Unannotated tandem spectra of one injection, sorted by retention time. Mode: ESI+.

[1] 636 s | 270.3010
# m/z (Th)  Int.
83.052  3.0
170.168  2.8
184.183  3.1
186.200  30.9
212.090  3.2
226.235  18.8
227.236  5.3
268.245  3.5
270.301  100.0

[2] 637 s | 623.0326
# m/z (Th)  Int.
125.963  5.7
331.949  7.4
333.935  4.7
351.951  6.5
352.952  4.6
373.955  5.5
393.964  23.1
395.960  8.8
413.969  14.6
415.968  9.6
455.976  15.6
457.979  10.1
475.987  15.7
477.988  29.2
478.964  6.3
540.003  100.0
541.015  10.2
558.015  23.5
559.130  7.7
621.394  5.2
621.445  5.6
623.033  83.3

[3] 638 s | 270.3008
# m/z (Th)  Int.
128.116  3.5
184.185  3.1
186.200  31.7
226.235  14.8
227.240  3.9
268.246  3.3
270.302  100.0

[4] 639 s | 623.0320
# m/z (Th)  Int.
90.943  4.7
204.960  4.9
245.917  6.7
329.944  11.8
331.939  6.9
351.957  6.7
354.924  5.4
393.962  11.6
411.978  5.7
413.969  8.1
415.966  10.2
455.980  12.6
457.979  7.8
475.983  10.4
477.987  40.8
478.996  5.2
540.004  92.1
541.002  6.6
558.018  19.9
619.416  4.3
621.396  4.5
623.035  100.0

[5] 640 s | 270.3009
# m/z (Th)  Int.
184.183  4.2
186.201  52.2
187.202  3.7
226.237  13.8
270.300  100.0

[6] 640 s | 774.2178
# m/z (Th)  Int.
149.022  9.8
163.038  10.6
194.981  9.9
237.063  100.0
238.060  18.3
239.061  13.4
281.044  15.4
299.050  43.6
301.042  13.0
341.006  8.6
344.964  8.8
355.061  38.4
359.021  18.9
360.018  10.7
415.025  10.3
416.034  10.3
429.085  23.2
431.076  9.0
503.103  12.9
504.101  17.2
649.517  9.0
771.527  13.1

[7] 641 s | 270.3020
# m/z (Th)  Int.
97.070  6.0
102.098  3.7
142.135  3.8
186.201  37.4
187.203  4.9
226.237  22.3
227.237  8.0
268.249  4.7
270.300  100.0

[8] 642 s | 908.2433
# m/z (Th)  Int.
223.045  24.7
225.026  11.2
281.037  14.7
282.040  5.8
284.996  10.0
297.070  12.9
299.050  41.1
300.049  8.1
341.006  8.3
355.060  100.0
356.063  26.0
357.059  16.7
359.020  23.8
360.019  8.7
371.093  40.0
372.092  13.3
373.088  5.7
429.082  28.2
430.085  12.2
431.079  6.5
445.113  13.5
446.115  7.0

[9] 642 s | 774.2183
# m/z (Th)  Int.
147.041  6.7
149.020  15.5
181.047  9.7
237.062  100.0
238.064  22.2
239.078  23.7
281.038  14.0
299.051  35.6
311.083  15.2
355.059  22.6
356.061  8.8
359.020  17.5
360.021  11.9
415.028  13.2
416.035  9.1
429.074  10.5
475.008  6.6
503.108  11.5
504.106  8.5
505.106  7.4
771.558  8.3
774.221  6.2

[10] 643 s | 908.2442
# m/z (Th)  Int.
223.046  25.7
225.023  11.9
281.038  12.9
284.996  16.1
297.069  14.3
299.050  36.2
300.050  13.6
341.008  6.0
355.060  100.0
356.060  35.1
357.060  22.1
359.020  35.6
361.018  7.1
371.093  48.0
372.092  17.6
373.091  11.2
429.082  32.5
430.085  17.4
431.083  8.7
445.112  27.3
446.117  9.7
447.110  5.8

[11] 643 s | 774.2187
# m/z (Th)  Int.
149.020  8.6
163.038  7.7
167.031  11.9
181.050  6.4
221.067  9.1
226.932  6.6
237.062  100.0
238.064  20.7
239.072  12.2
281.039  16.9
299.051  42.1
300.048  7.7
301.043  8.1
311.085  10.6
341.007  15.5
355.057  25.9
356.062  6.4
359.020  16.4
415.034  15.5
416.034  10.4
429.082  13.5
503.105  12.7

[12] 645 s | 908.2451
# m/z (Th)  Int.
223.046  30.0
225.028  11.4
281.037  12.0
284.997  13.5
297.070  14.2
299.050  35.1
300.051  10.2
341.007  8.4
355.060  100.0
356.061  34.4
357.058  20.0
359.021  27.1
360.020  7.8
371.093  50.1
372.094  11.2
373.085  9.6
415.031  5.8
429.083  27.3
430.083  10.3
431.081  8.6
445.115  15.2
446.116  7.4

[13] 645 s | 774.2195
# m/z (Th)  Int.
73.011  5.0
149.020  7.3
163.038  5.1
223.045  5.8
226.934  10.4
237.062  100.0
238.064  28.7
239.062  11.5
281.037  6.4
299.048  33.1
300.049  9.3
311.082  6.7
312.089  5.5
355.062  18.4
359.016  12.0
360.020  6.3
415.031  14.4
429.079  14.8
430.088  5.2
474.999  5.8
478.974  5.8
503.099  8.4

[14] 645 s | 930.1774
# m/z (Th)  Int.
167.033  5.2
299.040  5.5
355.061  9.5
359.013  5.5
429.084  5.2
723.497  5.2
926.324  5.6
930.174  100.0

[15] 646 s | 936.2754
# m/z (Th)  Int.
223.043  14.1
281.040  14.8
284.991  11.7
299.050  38.0
355.061  100.0
356.063  53.6
357.058  36.8
359.017  42.3
360.017  16.2
371.095  64.9
372.093  25.2
373.086  16.4
429.080  26.6
430.081  19.7
445.115  17.1
447.108  14.5
467.101  13.7
491.059  37.5
492.063  18.6
933.167  19.4
934.172  15.6
936.276  34.7

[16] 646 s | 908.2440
# m/z (Th)  Int.
223.046  23.5
224.046  5.8
225.025  8.2
281.037  11.1
284.996  15.7
297.070  14.7
299.050  41.2
300.048  9.7
341.009  9.8
355.061  100.0
356.061  37.5
357.057  18.1
359.019  28.1
360.022  6.6
371.093  48.6
372.094  15.7
373.087  8.6
429.083  29.1
430.083  14.3
431.082  6.6
445.115  18.9
446.118  6.9

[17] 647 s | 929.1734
# m/z (Th)  Int.
221.066  3.1
225.024  3.0
239.084  3.4
299.051  3.3
359.011  4.2
467.092  4.9
482.200  5.9
491.051  4.3
926.320  5.3
927.211  3.1
929.173  100.0

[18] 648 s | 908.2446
# m/z (Th)  Int.
223.046  21.5
225.027  8.2
281.036  10.7
284.996  14.9
297.070  10.8
299.049  35.4
300.049  10.4
341.009  9.9
355.061  100.0
356.060  27.8
357.058  17.4
359.020  26.7
360.020  10.9
361.015  6.0
371.092  38.9
372.093  11.7
373.084  8.1
429.082  26.6
430.084  10.3
431.082  8.5
445.113  14.0
446.115  7.3

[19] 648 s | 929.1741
# m/z (Th)  Int.
226.941  3.3
239.076  3.0
281.030  2.9
299.048  3.2
355.060  7.9
357.064  2.8
429.078  3.1
491.060  3.8
519.249  2.7
927.231  5.5
929.173  100.0

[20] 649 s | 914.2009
# m/z (Th)  Int.
223.045  31.8
224.045  15.5
225.043  14.3
281.035  18.9
284.995  24.3
297.070  14.3
299.049  50.9
300.049  32.7
301.046  22.4
355.060  100.0
356.062  76.6
357.060  70.3
358.059  32.3
359.021  18.9
359.058  17.9
361.019  32.0
371.093  35.3
372.095  34.8
373.091  41.7
429.084  31.4
431.083  28.3
914.203  54.9

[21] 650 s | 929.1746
# m/z (Th)  Int.
226.932  5.1
774.952  10.2
927.238  6.1
929.171  100.0

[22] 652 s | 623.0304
# m/z (Th)  Int.
142.912  5.6
158.943  7.8
226.934  6.6
289.930  10.3
291.924  6.4
311.936  5.2
331.938  6.2
393.959  12.5
413.969  12.3
414.957  6.0
415.973  13.6
455.986  14.0
458.002  4.5
458.963  4.8
475.988  10.4
477.983  18.3
539.945  5.5
540.003  87.7
541.003  6.8
558.016  24.4
559.016  10.2
623.031  100.0

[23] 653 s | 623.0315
# m/z (Th)  Int.
226.932  6.2
241.925  5.1
329.945  5.9
331.943  17.0
351.940  8.9
352.934  7.1
373.953  6.0
393.961  18.6
413.969  8.3
415.967  15.0
455.983  17.2
475.989  21.2
477.009  6.6
477.990  34.7
478.987  9.3
520.011  5.7
540.005  95.6
541.008  10.1
558.020  37.5
559.020  6.5
621.438  10.3
623.031  100.0

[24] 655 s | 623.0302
# m/z (Th)  Int.
265.934  6.5
291.926  7.5
311.935  7.4
331.938  10.2
351.950  18.0
353.948  7.6
355.055  8.4
393.963  17.0
395.962  9.2
413.966  12.7
415.964  32.8
455.982  34.7
457.984  11.1
475.986  17.8
477.984  55.0
485.107  6.7
494.003  10.6
540.007  100.0
541.001  12.9
558.017  45.0
621.437  7.1
623.032  97.9

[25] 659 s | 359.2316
# m/z (Th)  Int.
90.942  9.1
158.938  6.0
226.939  5.4
359.231  100.0

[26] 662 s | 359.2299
# m/z (Th)  Int.
90.942  13.6
156.961  5.5
158.943  6.5
357.189  12.4
359.231  100.0

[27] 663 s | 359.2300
# m/z (Th)  Int.
90.944  12.8
158.940  4.3
359.230  100.0

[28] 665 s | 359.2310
# m/z (Th)  Int.
64.939  5.4
90.945  11.4
226.930  5.9
233.139  6.1
357.191  6.1
359.230  100.0

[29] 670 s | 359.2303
# m/z (Th)  Int.
156.965  6.4
357.155  5.4
357.193  4.9
359.232  100.0

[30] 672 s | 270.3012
# m/z (Th)  Int.
134.975  4.3
142.133  3.7
184.185  4.7
186.200  29.6
187.205  4.4
226.236  21.7
268.250  3.3
270.303  100.0

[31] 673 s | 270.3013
# m/z (Th)  Int.
114.099  6.2
170.167  4.3
186.200  35.3
198.111  3.4
226.234  26.6
227.235  6.8
241.131  3.4
270.301  100.0

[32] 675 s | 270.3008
# m/z (Th)  Int.
69.032  3.2
83.052  4.1
134.980  4.6
184.184  8.5
186.199  20.0
203.043  3.0
226.235  6.8
254.238  2.8
270.300  100.0

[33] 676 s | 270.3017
# m/z (Th)  Int.
156.149  4.2
186.201  36.2
187.205  3.3
204.041  5.1
226.235  17.9
254.230  3.5
268.251  3.4
270.300  100.0

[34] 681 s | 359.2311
# m/z (Th)  Int.
90.943  6.6
291.110  3.9
357.192  5.6
359.229  100.0

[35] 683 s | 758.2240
# m/z (Th)  Int.
149.020  20.8
167.034  39.3
221.065  22.5
225.024  21.3
239.079  37.5
240.080  14.2
281.038  52.5
282.039  19.9
299.050  100.0
300.050  32.0
301.047  24.8
341.008  16.4
344.968  16.6
355.062  37.6
356.060  17.7
359.017  52.3
360.024  16.1
361.015  14.3
415.031  27.3
429.079  25.7
503.103  22.4
505.099  14.2

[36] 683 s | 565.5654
# m/z (Th)  Int.
90.943  11.1
158.940  32.5
226.934  59.0
227.935  4.2
259.124  4.0
264.251  4.9
281.281  16.1
282.268  92.2
283.268  22.0
284.275  4.0
299.295  27.9
300.299  6.8
309.316  18.4
310.298  100.0
311.302  20.6
327.328  20.1
563.379  6.7
565.564  9.6

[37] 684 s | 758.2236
# m/z (Th)  Int.
147.041  12.1
149.020  29.9
167.033  36.6
221.067  19.1
225.025  37.5
239.079  44.8
281.038  44.0
299.048  100.0
300.049  28.8
301.047  18.5
341.010  14.5
355.058  48.7
356.062  15.9
359.019  57.8
360.022  20.9
361.017  13.1
415.031  32.6
416.031  19.4
429.080  28.6
430.084  14.7
503.105  30.6
504.106  16.0

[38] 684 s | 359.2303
# m/z (Th)  Int.
90.942  8.2
359.231  100.0

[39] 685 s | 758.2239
# m/z (Th)  Int.
149.022  24.9
167.033  28.8
221.065  17.3
225.025  16.7
239.077  34.0
281.037  42.1
284.998  14.9
299.049  100.0
300.049  25.6
301.047  11.9
341.009  28.1
344.964  12.6
355.060  49.7
356.059  13.1
359.019  58.8
360.019  22.4
415.031  37.1
416.028  16.1
429.081  26.9
431.080  15.2
503.099  22.7
505.095  11.4

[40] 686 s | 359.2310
# m/z (Th)  Int.
90.942  9.7
158.937  6.5
226.937  3.8
359.231  100.0

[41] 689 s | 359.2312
# m/z (Th)  Int.
90.947  9.9
93.039  3.6
156.964  4.4
158.939  5.6
359.231  100.0

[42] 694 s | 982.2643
# m/z (Th)  Int.
73.010  5.1
223.045  24.3
284.998  12.4
297.069  12.2
299.050  48.7
300.054  7.2
341.010  10.7
355.061  100.0
356.061  39.4
357.060  22.1
359.019  28.8
360.021  7.7
371.092  53.8
372.094  15.6
373.091  11.1
415.036  7.6
429.082  37.2
430.083  9.8
431.080  10.3
445.113  19.9
446.113  7.4
447.118  5.4

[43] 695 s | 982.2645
# m/z (Th)  Int.
223.045  25.2
281.039  8.5
284.997  9.4
297.069  17.1
299.049  42.0
300.048  9.5
341.004  8.6
355.061  100.0
356.061  44.7
357.058  15.0
358.059  6.3
359.019  24.9
360.020  7.7
371.093  59.2
372.093  17.7
373.086  11.3
415.028  5.8
429.083  30.2
430.085  10.2
431.078  10.8
445.113  23.9
446.118  7.9

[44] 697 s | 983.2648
# m/z (Th)  Int.
223.045  21.3
225.025  10.3
281.035  11.4
284.995  12.8
297.070  11.5
299.049  33.8
300.049  8.5
341.009  7.7
355.060  100.0
356.060  31.7
357.060  24.6
359.018  25.4
360.016  6.6
361.017  7.5
371.092  43.4
372.092  16.8
373.089  8.0
429.081  31.4
430.086  13.9
431.079  7.6
445.112  15.5
446.117  9.6

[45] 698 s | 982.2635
# m/z (Th)  Int.
223.045  18.7
225.026  10.2
281.038  10.6
284.996  13.8
297.069  11.7
299.048  40.4
300.049  12.1
341.008  12.4
355.062  100.0
356.060  36.7
357.058  17.7
359.019  37.3
360.021  9.2
371.092  56.7
372.094  17.9
373.086  11.3
415.031  6.0
429.083  33.6
430.083  13.1
431.079  6.9
445.116  20.3
446.117  7.3

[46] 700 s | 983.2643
# m/z (Th)  Int.
223.046  23.2
281.038  12.3
284.996  10.5
297.070  10.1
298.073  5.6
299.051  30.0
300.051  8.4
341.008  6.6
355.061  100.0
356.062  34.2
357.058  18.4
359.021  29.8
360.019  8.2
371.093  47.6
372.095  13.0
373.086  12.9
429.083  25.0
430.085  13.5
431.083  6.8
445.116  15.8
446.117  9.0
447.109  6.0

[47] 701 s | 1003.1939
# m/z (Th)  Int.
283.815  5.7
565.073  8.9
999.361  5.7
1001.166  5.6
1003.199  100.0

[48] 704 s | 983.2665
# m/z (Th)  Int.
223.045  18.8
224.047  6.1
225.044  6.2
239.080  8.1
281.032  6.4
284.994  11.5
297.070  7.1
299.051  34.5
300.058  8.5
341.009  6.3
355.060  100.0
356.060  45.8
357.058  12.5
359.019  26.2
360.021  12.9
371.093  29.5
372.092  13.8
373.083  6.7
415.037  5.7
429.081  33.2
430.083  15.7
445.116  13.1

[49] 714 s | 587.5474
# m/z (Th)  Int.
517.278  4.5
519.255  7.6
587.547  100.0

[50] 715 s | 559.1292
# m/z (Th)  Int.
158.941  13.8
559.125  100.0

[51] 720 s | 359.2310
# m/z (Th)  Int.
90.943  11.1
158.939  14.0
357.188  6.3
359.230  100.0

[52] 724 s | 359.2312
# m/z (Th)  Int.
90.944  7.5
101.029  4.2
157.949  4.4
158.939  4.0
359.230  100.0

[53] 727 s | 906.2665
# m/z (Th)  Int.
147.040  12.1
149.020  16.7
167.030  9.9
221.066  28.4
225.025  12.5
239.078  46.6
240.081  14.0
281.037  20.2
284.997  10.4
295.090  12.1
299.049  41.1
300.049  11.7
341.008  18.3
355.060  100.0
356.062  32.2
357.058  20.0
359.019  49.5
360.018  9.3
418.990  8.6
429.082  80.3
430.084  38.5
431.082  17.9

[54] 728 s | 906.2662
# m/z (Th)  Int.
149.020  16.3
167.032  13.7
221.065  32.0
225.026  17.2
239.078  55.5
240.077  12.2
281.038  18.1
295.091  11.7
299.049  42.2
300.051  13.3
301.047  8.7
341.007  9.9
355.061  100.0
356.060  33.7
357.060  21.4
359.019  46.3
360.020  14.9
361.020  8.1
415.030  12.5
429.083  78.7
430.082  36.7
431.082  16.3

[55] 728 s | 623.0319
# m/z (Th)  Int.
158.939  5.0
216.902  5.5
226.937  4.4
288.916  4.2
289.928  7.3
291.925  4.9
311.938  5.2
331.946  11.2
351.951  9.5
353.948  6.1
393.967  16.4
411.975  6.1
413.971  16.7
415.966  9.5
455.979  16.6
475.990  19.5
477.988  26.7
540.004  85.5
541.006  9.5
558.015  27.8
621.449  4.4
623.032  100.0

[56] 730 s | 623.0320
# m/z (Th)  Int.
267.927  4.2
289.930  5.8
331.945  13.2
351.953  10.5
353.946  5.4
373.954  4.1
393.962  22.0
413.970  11.8
415.964  13.9
455.982  14.2
457.977  5.0
475.989  21.4
477.986  32.2
540.004  91.6
541.003  12.5
558.017  32.2
559.014  4.2
621.445  5.4
623.031  100.0

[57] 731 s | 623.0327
# m/z (Th)  Int.
125.964  4.6
226.935  4.2
287.933  3.3
289.933  6.4
290.914  3.9
329.948  3.8
331.944  8.3
333.944  3.9
351.954  7.0
373.956  4.4
393.963  13.2
395.959  5.0
413.969  9.3
415.968  8.0
455.982  12.8
457.978  5.5
475.989  20.1
477.984  25.5
540.004  71.3
541.009  6.0
558.016  22.6
623.033  100.0

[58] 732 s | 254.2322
# m/z (Th)  Int.
69.032  6.5
81.034  3.4
83.053  5.2
86.063  2.4
95.052  4.2
97.067  2.7
100.080  2.9
109.070  4.1
111.088  3.9
123.089  4.2
128.118  3.3
137.106  6.4
151.122  2.8
166.961  2.8
184.867  2.9
193.174  6.0
210.204  3.1
212.174  2.8
212.217  100.0
213.096  2.5
213.223  10.6
254.232  18.4

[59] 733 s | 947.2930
# m/z (Th)  Int.
59.023  28.2
158.940  51.8
200.933  72.1
226.933  100.0
227.936  10.9
286.978  20.6
333.018  16.4
336.917  84.5
337.918  10.8
362.921  19.9
388.842  15.8
404.905  66.6
430.906  18.3
472.899  45.2
473.905  9.1
514.877  9.6
540.889  36.8
608.882  26.7
755.521  9.4
881.525  12.3
945.550  11.8
945.597  27.8

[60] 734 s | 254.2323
# m/z (Th)  Int.
69.032  7.6
83.051  11.1
86.061  5.3
95.054  4.0
98.064  5.2
100.081  7.9
109.069  5.6
111.086  4.9
123.089  6.2
128.114  4.7
148.057  4.0
156.034  3.4
156.150  4.2
172.068  4.2
184.865  4.7
196.159  3.2
199.111  3.4
210.202  4.6
212.218  100.0
213.091  6.0
213.223  9.3
254.233  16.1

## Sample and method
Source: Cyanobacteria
Mass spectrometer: maXis
Method: C18 reversed phase, ESI, maXis Q-TOF
Study: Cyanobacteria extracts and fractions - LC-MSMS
